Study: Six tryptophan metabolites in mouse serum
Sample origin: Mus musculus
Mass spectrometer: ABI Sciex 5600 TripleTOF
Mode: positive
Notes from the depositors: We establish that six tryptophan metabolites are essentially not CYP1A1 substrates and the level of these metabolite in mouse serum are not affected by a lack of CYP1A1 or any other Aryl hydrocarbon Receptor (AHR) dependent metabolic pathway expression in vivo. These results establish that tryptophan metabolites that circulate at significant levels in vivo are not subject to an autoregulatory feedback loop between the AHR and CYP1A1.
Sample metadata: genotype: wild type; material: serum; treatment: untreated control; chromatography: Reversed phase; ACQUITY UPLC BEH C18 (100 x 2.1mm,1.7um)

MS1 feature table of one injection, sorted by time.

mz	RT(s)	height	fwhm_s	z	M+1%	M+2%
495.3155	238	4.1e2	43	-	-	-
481.2989	238	3.9e2	55	-	-	-
820.8690	238	3.8e2	24	2	86	-
619.3658	238	3.4e2	12	-	-	-
139.9627	238	3.3e2	33	-	-	-
658.4774	238	2.9e2	24	-	-	-
771.5124	238	2.8e2	19	-	-	-
598.3866	238	2.8e2	38	-	-	-
299.1126	238	2.3e2	26	-	-	-
650.4204	238	2.1e2	31	-	-	-
744.5226	238	2.1e2	17	-	-	-
423.2595	238	1.8e2	10	-	-	-
714.4707	238	1.7e2	26	-	-	-
186.9560	240	7.0e2	10	-	-	-
117.9341	240	5.6e2	143	-	-	-
155.0674	240	4.5e2	10	-	-	-
656.4321	240	3.8e2	38	-	-	-
302.1651	240	3.7e2	17	-	-	-
352.2394	240	3.6e2	40	-	-	-
382.2808	240	2.4e2	55	-	-	-
561.3658	240	2.4e2	29	-	-	-
258.1389	240	2.1e2	90	-	-	-
366.2473	240	2.1e2	36	-	-	-
379.2330	240	1.5e2	36	-	-	-
460.2584	240	1.4e2	19	-	-	-
523.3439	242	2.2e2	26	-	-	-
304.1502	247	9.6e2	10	1	33	-
503.2867	247	2.6e2	12	-	-	-
772.5168	247	2.0e2	14	-	-	-
487.2943	247	1.9e2	14	-	-	-
547.5811	247	9.4e1	14	-	-	-
247.1292	250	6.9e2	12	-	-	-
224.0916	250	5.0e2	7	-	-	-
360.2069	250	3.9e2	24	-	-	-
310.2280	250	3.4e2	36	-	-	-
621.4192	250	2.6e2	38	-	-	-
234.9453	250	2.5e2	19	-	-	-
216.1285	250	2.4e2	45	-	-	-
200.0970	250	2.2e2	17	-	-	-
195.1002	250	2.2e2	10	-	-	-
